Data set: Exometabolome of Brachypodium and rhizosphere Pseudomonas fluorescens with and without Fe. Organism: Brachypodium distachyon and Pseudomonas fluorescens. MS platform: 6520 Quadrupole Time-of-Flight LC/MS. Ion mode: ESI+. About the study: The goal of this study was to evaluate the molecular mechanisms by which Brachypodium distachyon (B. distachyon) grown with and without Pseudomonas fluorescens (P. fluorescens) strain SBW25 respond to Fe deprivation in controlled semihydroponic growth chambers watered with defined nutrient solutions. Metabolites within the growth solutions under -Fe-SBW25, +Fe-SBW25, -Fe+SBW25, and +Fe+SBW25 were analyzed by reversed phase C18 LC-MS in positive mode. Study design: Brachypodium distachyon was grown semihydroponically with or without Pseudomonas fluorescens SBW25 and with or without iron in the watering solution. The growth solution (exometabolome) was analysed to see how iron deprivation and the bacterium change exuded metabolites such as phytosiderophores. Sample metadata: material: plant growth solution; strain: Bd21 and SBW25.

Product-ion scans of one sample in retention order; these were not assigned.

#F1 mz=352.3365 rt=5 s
57.016 7
57.070 8
59.031 100
60.035 14
61.027 8
72.936 8
75.025 12
77.042 14
93.035 11
99.062 7

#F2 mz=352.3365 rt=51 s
57.068 21
59.030 100
59.063 5
73.045 33
75.025 11
87.062 10
93.038 11
99.064 15
136.958 10

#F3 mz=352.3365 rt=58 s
59.030 100
73.046 23
75.025 12
75.042 7
77.040 6
91.055 6
93.035 6
93.054 7
99.062 6
219.088 6

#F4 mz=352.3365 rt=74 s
56.059 9
59.030 100
61.026 9
71.029 17
73.045 14
75.025 29
77.042 10
93.034 9
111.060 9
136.988 10

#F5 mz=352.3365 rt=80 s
59.031 100
60.033 30
61.010 40
73.045 62
74.049 29
75.025 52
76.028 16
77.041 15
87.062 21
127.092 30

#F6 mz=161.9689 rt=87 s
82.013 100
82.051 6
83.013 11
84.010 19
86.048 4
100.024 15
101.024 8
118.035 14
121.999 4
134.996 4

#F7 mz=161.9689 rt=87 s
53.037 57
56.965 57
56.982 10
59.000 100
60.995 59
67.040 58
67.063 5
81.965 56
82.011 50
155.197 28

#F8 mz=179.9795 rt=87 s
82.013 100
83.016 38
84.010 30
99.977 31
100.024 48
100.933 7
101.022 7
118.035 11
120.043 7
160.924 7

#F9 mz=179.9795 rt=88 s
51.972 34
56.965 60
58.997 67
66.018 34
80.965 34
81.967 66
82.963 66
99.978 100
116.989 37
117.952 34

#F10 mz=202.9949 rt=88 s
58.997 8
82.013 100
83.014 18
84.011 7
100.024 20
101.027 9
118.033 32
120.036 7
162.919 12
179.932 8

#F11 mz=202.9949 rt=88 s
80.967 39
82.012 100
82.962 35
83.015 21
100.024 24
100.973 39
117.988 38
118.032 48
132.963 39
134.995 33

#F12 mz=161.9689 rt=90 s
82.013 100
82.051 6
83.014 19
84.010 15
100.023 10
101.025 5
102.020 16
107.083 5
118.033 17
136.994 5

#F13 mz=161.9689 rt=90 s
58.998 93
65.036 72
77.035 13
82.961 87
83.965 91
90.046 90
96.021 100
98.980 91
99.020 12
117.987 84

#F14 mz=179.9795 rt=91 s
56.964 15
80.967 9
82.013 100
84.009 17
84.958 9
98.975 9
100.023 25
118.033 15
132.965 9
157.929 9

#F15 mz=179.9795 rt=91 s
56.965 100
75.022 42
97.859 35
101.026 44
101.953 46
102.021 44
118.031 45
124.950 17
134.997 39
154.005 42

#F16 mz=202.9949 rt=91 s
82.013 100
83.014 15
84.009 8
101.023 9
118.033 7
160.908 9
161.969 18
163.965 10
176.898 10
179.980 6

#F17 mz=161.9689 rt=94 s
82.011 100
83.016 43
84.010 38
98.976 25
100.022 50
114.954 25
118.033 50
119.033 25
120.943 26
138.993 25

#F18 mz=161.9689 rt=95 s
51.021 90
58.962 86
58.998 100
59.041 9
77.037 41
100.960 8
115.955 82
116.003 7
143.176 18
154.986 83

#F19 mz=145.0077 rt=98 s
56.963 100
60.957 34
71.015 35
71.950 35
79.941 34
80.968 33
98.977 34
117.956 35
118.965 35
134.998 34

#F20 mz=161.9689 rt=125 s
56.963 100
58.997 58
59.018 6
61.959 29
65.038 29
69.033 33
75.023 32
98.938 24
118.031 9
124.935 20

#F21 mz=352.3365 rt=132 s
59.030 100
70.035 10
73.047 36
75.025 22
83.085 27
87.061 28
91.057 20
111.115 18
209.877 10
275.909 10

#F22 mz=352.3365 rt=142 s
59.031 100
73.046 48
74.049 24
75.025 20
79.020 12
84.079 13
91.058 13
99.062 14
115.092 13
256.854 12

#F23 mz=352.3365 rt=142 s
59.031 100
60.032 27
70.074 11
73.046 20
77.041 40
93.035 11
112.915 10
155.001 11
186.878 10
248.941 10

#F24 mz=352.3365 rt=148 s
59.030 100
61.010 16
61.027 8
75.026 9
76.029 14
77.040 16
93.037 16
99.060 8
163.110 8
193.193 8

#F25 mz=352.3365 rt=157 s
59.031 100
75.025 14
83.082 14
85.045 14
88.067 14
97.102 19
99.063 14
105.073 24
143.123 14
280.075 15

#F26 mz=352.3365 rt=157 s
59.030 100
61.009 11
61.026 11
62.990 11
73.046 43
74.048 21
75.027 11
77.040 38
95.014 11
228.897 11

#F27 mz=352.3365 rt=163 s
55.052 10
57.014 10
59.031 100
61.027 12
73.047 40
73.947 11
86.059 12
87.061 10
91.055 11
192.877 11

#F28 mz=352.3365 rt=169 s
55.055 7
57.071 7
59.031 100
73.049 13
75.025 13
83.048 6
83.085 7
91.057 14
99.059 7
181.868 7

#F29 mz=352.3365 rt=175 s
59.031 100
73.046 74
75.025 42
75.040 15
77.021 12
85.044 23
127.095 12
133.103 22
142.938 12
316.864 12

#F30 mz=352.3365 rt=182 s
59.031 100
60.030 32
73.047 93
75.042 32
77.042 67
85.048 52
97.098 66
141.107 35
166.976 32
232.016 33

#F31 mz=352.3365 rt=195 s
59.030 100
59.050 18
61.012 11
73.046 29
74.047 10
75.026 26
77.042 10
96.054 11
121.098 10
206.834 10

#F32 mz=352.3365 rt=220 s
55.054 29
55.934 15
58.072 15
58.995 16
59.030 100
60.032 28
61.010 28
73.046 96
132.886 15
216.881 15

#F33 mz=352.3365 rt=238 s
59.030 100
71.084 23
73.047 57
74.047 34
75.027 38
77.024 20
77.040 30
87.064 38
111.114 21
185.171 37

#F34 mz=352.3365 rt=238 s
59.031 100
59.052 6
60.032 7
61.010 13
69.068 6
73.047 21
75.026 13
77.041 9
93.036 10
258.840 7

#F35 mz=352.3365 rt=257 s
57.067 14
59.031 100
73.046 82
75.026 60
77.042 16
85.100 16
87.063 27
91.056 34
227.217 15
282.264 16

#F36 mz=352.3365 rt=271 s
55.055 19
55.933 16
59.030 100
60.033 29
62.989 17
73.047 70
77.041 16
79.022 16
91.056 16
113.073 17

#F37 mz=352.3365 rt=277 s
56.964 7
59.031 100
73.045 14
77.041 7
79.038 7
81.032 7
81.068 8
85.045 14
99.061 13
200.985 7

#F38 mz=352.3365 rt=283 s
59.030 100
73.047 17
75.026 11
77.041 24
93.038 6
97.075 6
157.078 6
164.919 6
187.064 6
208.824 6

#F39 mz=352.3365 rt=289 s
59.030 100
61.009 11
73.047 30
75.025 10
77.040 10
85.046 19
91.053 10
97.099 11
99.061 10
228.897 10

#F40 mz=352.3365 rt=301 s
55.054 8
59.031 100
71.029 8
73.046 9
75.025 24
79.020 8
87.061 9
96.050 8
99.060 14
117.956 8

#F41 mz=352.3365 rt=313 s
59.031 100
71.082 9
73.044 14
75.023 7
75.042 9
85.046 8
91.055 16
97.031 8
97.101 8
156.908 8

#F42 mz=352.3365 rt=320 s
56.963 12
59.030 100
73.047 82
75.025 13
77.041 37
85.102 23
93.036 37
99.060 12
117.074 12
180.958 13

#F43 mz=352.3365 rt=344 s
57.071 10
59.031 100
61.010 21
62.988 11
73.045 6
79.037 10
91.056 21
93.036 22
97.029 11
99.043 7

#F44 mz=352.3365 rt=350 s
59.030 100
61.009 13
73.047 14
74.051 7
76.024 7
83.085 15
91.056 7
93.035 7
117.072 7
143.854 7

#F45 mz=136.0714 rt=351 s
55.933 88
56.964 69
67.027 29
67.055 23
67.932 22
70.941 24
72.936 100
80.945 23
93.062 31
121.026 23

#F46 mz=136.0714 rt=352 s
51.937 19
53.938 18
55.933 100
56.020 19
56.964 81
66.020 11
66.937 19
71.928 17
90.915 18
120.952 18

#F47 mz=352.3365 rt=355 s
59.031 100
61.009 12
68.058 11
73.945 12
74.045 11
75.026 24
87.062 11
95.051 23
150.953 11
246.905 11

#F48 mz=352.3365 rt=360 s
59.031 100
61.008 10
69.067 7
73.048 28
75.025 11
77.041 30
81.068 7
93.035 10
98.986 10
228.839 10

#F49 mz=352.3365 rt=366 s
59.030 100
75.024 29
77.022 12
77.042 23
79.022 11
85.045 10
93.037 12
158.900 11
200.882 11
252.944 11

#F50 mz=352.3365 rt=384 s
59.030 100
60.033 12
73.045 12
74.049 11
75.026 14
77.041 18
81.033 12
85.045 12
97.044 10
146.859 11

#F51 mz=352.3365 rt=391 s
59.031 100
60.030 18
61.010 21
61.025 9
69.069 12
73.045 26
75.025 7
76.025 7
91.056 7
112.988 7

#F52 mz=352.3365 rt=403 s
59.031 89
61.026 34
73.046 100
75.024 26
75.045 28
77.003 26
91.055 51
99.062 28
101.076 50
115.092 30

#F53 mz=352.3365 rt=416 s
55.054 10
56.963 10
59.030 100
61.010 10
61.026 10
75.025 10
77.005 10
77.041 11
79.020 27
85.042 10

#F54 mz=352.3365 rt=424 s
59.031 100
60.032 7
61.010 7
61.027 8
73.045 11
75.023 6
75.041 8
77.041 12
85.103 6
121.062 7

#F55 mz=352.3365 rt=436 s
59.030 100
61.009 19
83.084 15
85.044 15
87.061 48
91.057 44
93.035 15
113.076 42
217.196 15
309.144 15

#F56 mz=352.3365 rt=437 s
59.031 100
60.029 14
61.010 17
73.045 30
75.025 15
77.042 15
79.021 15
85.044 14
171.029 15
212.865 15

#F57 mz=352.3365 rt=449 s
59.030 79
73.046 100
75.024 31
87.060 43
88.063 28
91.055 28
93.036 41
111.118 38
112.050 21
129.108 25

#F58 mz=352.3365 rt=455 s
59.030 100
71.950 13
73.045 26
75.026 14
77.041 69
91.055 28
93.035 14
287.784 7
306.918 14
314.953 14

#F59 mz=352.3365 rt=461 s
59.031 100
60.032 17
61.010 19
73.046 74
75.025 20
77.040 21
86.102 10
93.036 20
99.062 18
115.092 14

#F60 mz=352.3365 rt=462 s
55.053 23
59.031 100
60.031 24
61.009 11
61.026 12
73.046 45
75.025 23
77.041 16
87.064 11
274.852 10

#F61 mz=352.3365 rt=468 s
57.070 25
59.030 100
61.009 25
73.048 26
75.025 54
77.041 27
87.061 26
93.037 24
99.061 25
127.092 33

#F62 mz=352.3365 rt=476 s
57.069 16
59.030 100
62.988 17
73.047 46
75.025 19
77.040 17
81.071 16
85.046 17
101.056 17
259.293 16

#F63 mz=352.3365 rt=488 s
59.031 100
73.046 100
75.026 95
77.040 42
88.065 20
91.056 50
93.036 59
101.078 22
105.072 20
186.173 20

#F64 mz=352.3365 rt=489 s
59.031 100
60.029 29
67.054 20
69.068 25
73.046 93
75.025 20
76.030 20
77.041 42
93.036 21
228.860 20

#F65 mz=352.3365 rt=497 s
59.031 100
59.063 5
60.030 8
61.027 6
73.041 8
73.944 6
75.025 15
77.041 11
79.020 24
119.086 8

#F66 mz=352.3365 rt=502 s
59.030 100
60.034 10
73.046 57
75.024 19
87.061 31
115.091 9
133.104 9
185.171 9
210.826 9
288.822 9

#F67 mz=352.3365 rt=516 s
59.031 100
62.030 6
71.029 8
73.045 36
74.047 9
75.026 8
77.040 18
78.039 8
91.054 8
92.057 17

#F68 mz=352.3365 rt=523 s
57.070 10
59.031 100
60.030 11
71.086 11
77.041 14
87.024 11
111.114 11
201.855 11
256.882 11
289.171 11

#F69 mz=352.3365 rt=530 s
55.053 7
59.030 100
59.063 5
73.047 14
75.025 13
83.081 5
85.048 7
93.036 7
99.061 13
275.015 5

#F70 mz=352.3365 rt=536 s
59.031 100
60.033 10
73.046 72
75.025 9
83.085 10
87.060 31
93.036 17
125.133 10
188.914 10
334.982 10

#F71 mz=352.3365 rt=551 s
55.055 10
56.964 10
59.030 100
60.030 10
61.010 11
65.022 10
71.030 11
73.047 19
77.040 10
91.056 19

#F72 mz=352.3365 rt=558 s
59.031 73
60.030 12
73.046 100
76.024 12
77.042 19
79.021 18
95.083 13
97.101 12
99.062 13
109.065 8

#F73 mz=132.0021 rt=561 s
60.988 49
62.982 48
78.996 34
80.993 66
90.902 17
96.044 17
97.006 100
105.068 18
114.090 17
117.055 18

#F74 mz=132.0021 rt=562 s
51.021 35
60.984 82
67.933 17
70.908 6
72.937 46
78.997 53
79.955 19
91.072 6
97.006 100
108.959 47

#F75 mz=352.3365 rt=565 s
59.030 100
60.029 23
61.028 14
71.031 14
73.046 73
77.007 15
77.042 29
85.048 29
91.057 15
111.058 15

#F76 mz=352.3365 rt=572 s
59.031 100
61.011 7
69.071 7
73.045 19
74.049 7
75.025 15
77.040 15
84.938 7
85.045 7
117.068 7

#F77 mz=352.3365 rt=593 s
55.933 7
59.030 100
60.035 7
61.026 8
71.032 14
75.027 15
77.041 7
83.085 7
97.103 8
176.978 7

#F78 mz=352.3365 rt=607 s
57.071 10
58.035 10
59.030 100
60.029 10
73.046 16
77.041 10
91.058 14
92.056 10
192.851 9
274.839 11

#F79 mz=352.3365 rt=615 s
55.053 8
59.031 100
61.009 15
73.046 24
77.023 7
85.046 8
98.104 7
111.079 7
123.113 7
210.829 6

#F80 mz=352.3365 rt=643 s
55.052 10
59.030 100
73.047 23
77.040 30
79.020 12
81.070 13
99.062 12
178.923 11
194.852 11
204.906 11

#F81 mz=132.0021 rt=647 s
55.932 20
60.986 97
62.980 51
65.926 49
67.933 49
72.937 51
78.995 84
79.049 51
97.006 100
100.934 25

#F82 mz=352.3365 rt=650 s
59.030 100
60.029 6
61.010 13
73.047 30
75.023 7
77.041 38
79.019 13
83.084 6
93.036 6
275.818 7

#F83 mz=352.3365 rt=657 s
59.031 100
61.011 17
71.084 9
73.046 19
75.029 8
77.042 9
79.019 9
87.061 9
107.050 9
125.079 9

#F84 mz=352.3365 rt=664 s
59.030 100
61.010 11
72.087 10
73.045 25
75.025 16
77.041 14
85.044 13
93.034 24
98.921 13
302.314 10

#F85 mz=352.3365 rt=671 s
59.031 100
59.063 6
73.047 23
77.040 11
81.069 6
93.035 5
95.016 6
138.893 5
162.104 6
194.853 6

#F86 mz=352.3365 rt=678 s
56.965 10
59.031 100
60.032 10
69.069 10
73.046 13
75.023 9
79.019 10
99.064 10
112.045 19
194.850 10

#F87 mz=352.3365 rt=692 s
59.030 78
73.046 96
75.025 48
75.042 26
77.003 24
87.062 97
91.056 100
111.115 35
255.068 24
295.150 24

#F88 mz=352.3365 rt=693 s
55.055 17
58.071 17
59.031 100
60.032 32
73.049 16
75.025 18
77.042 16
91.057 18
104.964 17
206.833 16

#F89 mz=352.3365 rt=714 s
56.963 7
59.030 100
61.009 7
73.046 35
75.025 18
77.040 8
88.952 7
91.058 7
110.065 7
334.765 7

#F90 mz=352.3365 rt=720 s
59.031 100
73.046 52
75.026 17
75.042 10
77.003 10
91.055 12
93.035 18
99.060 18
115.091 11
137.097 10

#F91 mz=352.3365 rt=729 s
55.054 16
59.031 100
61.010 16
73.048 16
75.025 8
77.041 19
91.057 8
95.051 8
123.079 9
209.889 8

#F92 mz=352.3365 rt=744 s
59.031 100
61.026 23
73.046 30
75.042 12
77.041 26
91.055 14
93.036 13
97.026 12
157.097 13
190.870 14

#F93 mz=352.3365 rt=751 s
58.986 12
59.012 13
59.030 100
73.046 12
83.087 12
92.056 13
103.057 12
117.072 12
141.000 13
272.830 12

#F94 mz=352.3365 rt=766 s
59.031 100
60.034 37
61.010 13
67.053 12
69.068 12
73.045 88
75.026 13
88.076 12
93.035 15
134.048 12

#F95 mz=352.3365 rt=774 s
59.030 100
61.010 27
69.069 14
73.047 45
77.041 13
80.020 13
93.035 16
111.062 16
113.080 13
274.959 14

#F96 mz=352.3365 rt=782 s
55.054 10
57.014 10
59.031 100
61.027 10
73.046 40
75.025 11
77.040 20
105.073 10
291.329 10
316.985 10

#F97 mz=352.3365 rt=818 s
57.069 16
59.030 100
61.009 17
61.027 31
73.046 32
75.024 16
84.961 16
87.060 17
91.057 16
222.017 16

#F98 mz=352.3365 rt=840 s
55.056 13
59.030 100
60.030 25
67.056 15
73.046 34
75.025 43
85.046 14
114.090 14
119.083 14
294.281 13

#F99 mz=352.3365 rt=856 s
57.014 9
59.031 100
61.010 16
61.028 10
73.044 9
91.057 10
93.036 9
99.062 9
167.854 10
192.828 9

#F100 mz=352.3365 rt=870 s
59.030 100
60.036 16
69.070 9
72.937 8
73.046 33
75.025 11
77.041 26
92.055 9
99.060 9
315.240 6
